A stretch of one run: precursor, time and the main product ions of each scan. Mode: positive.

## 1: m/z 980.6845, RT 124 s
471.2773   2.4
473.2692   8.4
530.3590   29.6
531.3495   3.9
532.3367   100.0
534.3406   2.2
544.3408   9.5
546.3546   3.4
860.5674   2.3
860.5927   3.5
919.6498   2.4
920.4418   2.2
920.6352   2.7

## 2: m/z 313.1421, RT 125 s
59.0629   5.7
59.0659   2.7
65.0444   3.6
91.0557   74.3
121.0302   4.2
149.0225   100.0
163.1470   2.7
205.0873   10.4
239.0745   2.1
277.2132   4.6
295.1940   63.7
296.1890   2.4
313.1418   37.1

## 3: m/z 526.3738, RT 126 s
86.0971   1.0
125.0008   2.1
177.1130   1.3
184.0717   29.8
185.0751   12.1
186.0762   11.8
327.2050   1.7
466.2124   1.0
473.3893   1.6
508.3293   1.1
508.3695   5.0
509.3982   4.1
509.4267   1.6
526.3755   100.0

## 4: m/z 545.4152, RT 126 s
104.1101   1.7
146.9792   1.6
184.0708   0.8
340.2884   0.5
485.2586   2.1
485.2761   3.4
486.2629   17.9
527.4023   2.2
527.4338   1.2
543.6041   0.7
543.6785   0.7
545.4158   100.0

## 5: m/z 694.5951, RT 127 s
100.1126   14.9
184.0719   10.2
378.1998   2.8
559.4781   4.6
573.4316   2.1
574.4182   30.7
574.4584   2.3
579.5341   21.7
595.4825   2.9
633.4257   3.1
634.4414   69.3
636.4063   2.1
659.5119   5.3
694.5956   100.0

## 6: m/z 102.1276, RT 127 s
58.0694   2.2
60.0477   40.7
60.0840   27.8
102.1295   100.0

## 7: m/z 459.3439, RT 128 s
279.2151   40.1
281.2097   1.7
297.2274   2.0
298.1933   2.0
321.2373   2.6
339.2350   14.3
339.2678   10.9
357.2476   3.6
399.2219   2.1
399.2912   9.2
399.3150   1.8
399.3343   9.3
441.3299   2.9
459.3430   100.0

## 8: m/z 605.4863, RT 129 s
59.0639   12.3
485.2862   9.1
487.2961   8.1
506.3572   9.3
545.3893   10.7
547.3520   30.1
552.3879   9.7
569.4473   14.7
570.4243   14.2
587.3540   10.0
587.4152   12.1
587.4517   17.5
588.4286   8.3
605.4813   100.0

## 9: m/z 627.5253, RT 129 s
59.0630   20.6
507.3302   11.8
567.4014   10.3
568.3110   13.5
569.4341   9.7
574.4562   15.0
574.5035   9.0
592.4673   38.1
592.4943   10.5
609.3873   21.7
609.4291   10.8
610.4656   23.7
610.4813   12.2
627.5239   100.0

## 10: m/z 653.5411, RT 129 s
59.0629   10.8
184.0717   3.0
279.2136   2.7
295.1951   17.2
296.1968   18.4
319.1937   4.9
535.4521   3.6
552.4403   29.6
593.3952   11.4
593.4686   3.4
612.4886   3.4
635.4232   5.4
635.4604   4.1
653.5448   100.0

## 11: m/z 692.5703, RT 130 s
100.1141   12.0
184.0742   10.7
413.2621   9.9
572.3989   9.1
572.4224   7.8
573.4132   11.7
574.4222   22.0
631.4188   12.3
632.3244   8.2
632.4241   100.0
633.4432   10.9
634.4397   24.5
651.4042   13.2
692.5773   96.1

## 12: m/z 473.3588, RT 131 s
295.1941   57.8
312.1682   1.4
353.1533   2.5
353.2360   10.4
355.2150   8.5
413.2531   4.3
413.2819   3.5
456.3785   1.3
473.3577   100.0

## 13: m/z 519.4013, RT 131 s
104.1069   7.9
105.1108   2.9
146.9827   5.3
239.1607   4.1
313.2695   2.9
314.2763   8.1
459.2504   15.9
460.2509   100.0
465.3773   2.0
483.3892   2.3
501.3913   8.6
502.3985   4.0
519.3990   84.9

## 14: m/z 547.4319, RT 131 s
86.0985   2.1
146.9817   22.9
147.9848   2.2
341.3064   9.3
342.3086   33.3
487.2791   18.7
488.2823   100.0
545.6174   2.3

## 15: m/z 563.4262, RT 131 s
86.0976   1.3
104.1088   1.5
162.9564   5.5
283.1872   8.0
339.2473   3.6
342.3055   1.8
503.2525   7.7
504.2557   50.0
528.4095   1.2
545.4151   1.6
546.4250   1.8
561.5322   1.1
563.4250   100.0

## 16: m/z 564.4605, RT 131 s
164.9536   7.2
283.1902   7.3
284.1948   8.8
341.3075   6.6
379.3019   6.1
397.3054   14.5
415.3109   9.6
433.3309   24.0
493.3990   11.4
505.2506   99.0
506.3597   47.5
511.4063   20.7
529.4261   68.9
547.4323   100.0

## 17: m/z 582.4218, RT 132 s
184.0730   36.8
506.3570   5.0
524.3694   100.0
582.4215   13.4

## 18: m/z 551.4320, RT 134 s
184.0730   4.0
295.1940   100.0
491.2973   2.4
515.4468   2.9
533.4549   3.8
551.4316   88.3

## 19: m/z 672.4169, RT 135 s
184.0710   4.1
295.1917   15.4
296.1967   9.4
489.3517   20.7
543.8407   2.1
544.3395   3.5
551.4340   7.4
552.4344   34.5
612.3943   2.3
612.4630   4.6
612.4950   3.2
613.3425   23.6
655.4758   1.9
672.4169   100.0

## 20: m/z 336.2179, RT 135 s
125.0608   2.5
127.0591   2.0
149.0145   4.4
225.1604   2.0
253.1638   4.3
262.1859   2.2
295.1956   100.0
295.2585   2.3
313.1945   3.2
336.2209   13.2

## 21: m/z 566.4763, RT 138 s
104.1088   4.8
279.2298   6.4
425.3281   5.8
465.3273   11.0
467.3728   8.3
495.4033   5.5
495.4248   6.1
507.2506   8.3
508.3752   81.3
513.4288   20.2
531.4377   100.0
548.4490   4.0
549.1587   10.3
549.4485   57.7

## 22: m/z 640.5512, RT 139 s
279.2318   8.6
315.2513   1.7
360.2205   1.9
391.3617   2.5
435.3483   2.5
524.3688   4.3
525.3708   4.2
559.4700   9.9
577.4801   18.5
580.2937   3.6
595.4902   5.1
605.5129   2.2
622.4567   2.6
640.5468   100.0

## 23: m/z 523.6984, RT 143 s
104.1086   8.0
184.0726   45.9
185.0754   3.7
258.1103   5.2
279.2333   3.9
359.2954   3.9
363.3030   5.5
391.3563   3.9
403.3575   3.7
469.4060   21.5
487.4145   25.9
505.3394   5.0
505.4262   100.0
506.3606   42.1

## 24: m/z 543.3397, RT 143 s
104.1076   10.1
162.9449   2.5
240.0973   1.4
316.9464   1.1
323.2230   1.4
341.3022   4.0
447.2168   1.6
459.2202   5.0
503.2409   1.3
506.2905   2.5
506.3575   13.3
513.8085   5.1
541.6095   1.3
543.3430   100.0

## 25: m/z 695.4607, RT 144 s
104.1069   12.7
203.0072   3.0
262.0834   8.1
487.2824   2.6
554.3333   100.0
554.8347   34.7
562.3195   6.6
580.5426   9.1
605.1830   7.7
617.1880   3.3
635.2059   3.0
635.4458   5.9
664.2584   6.5
695.4601   42.4

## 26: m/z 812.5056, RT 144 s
104.1060   4.9
184.0738   5.7
471.2899   1.5
471.3028   2.1
487.2711   1.2
506.3568   7.2
507.3654   1.6
521.2676   2.6
524.3701   23.0
525.3759   1.3
530.3797   26.3
577.3030   1.8
657.2505   1.9
812.5126   100.0

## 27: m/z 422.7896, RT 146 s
104.1074   7.4
112.9918   11.6
118.9199   7.0
162.9453   13.6
166.0634   8.8
184.0716   27.8
192.9570   10.9
208.0018   6.4
240.1000   17.2
296.0625   6.3
321.2069   17.7
322.2035   6.3
323.2246   38.5
422.7887   100.0

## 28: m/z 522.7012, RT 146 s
86.0966   14.9
104.1057   31.9
124.9976   15.8
184.0714   100.0
459.1999   19.5
460.2112   16.7
468.3893   16.9
469.3937   29.6
500.8035   29.1
504.3563   69.0
504.4209   70.1
505.4156   41.5
505.4352   28.6
506.3583   23.4

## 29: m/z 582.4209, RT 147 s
104.1077   2.4
184.0726   12.3
506.3592   7.9
524.3696   100.0
582.4235   11.7

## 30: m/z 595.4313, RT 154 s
279.2324   4.5
316.2041   2.6
317.2145   2.2
391.3560   3.3
405.3723   7.9
435.3382   2.3
435.3596   2.2
535.3666   2.7
542.4711   2.9
559.4708   14.2
560.4751   28.3
577.4830   35.1
578.4861   11.3
595.4312   100.0

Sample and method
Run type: pooled QC
Data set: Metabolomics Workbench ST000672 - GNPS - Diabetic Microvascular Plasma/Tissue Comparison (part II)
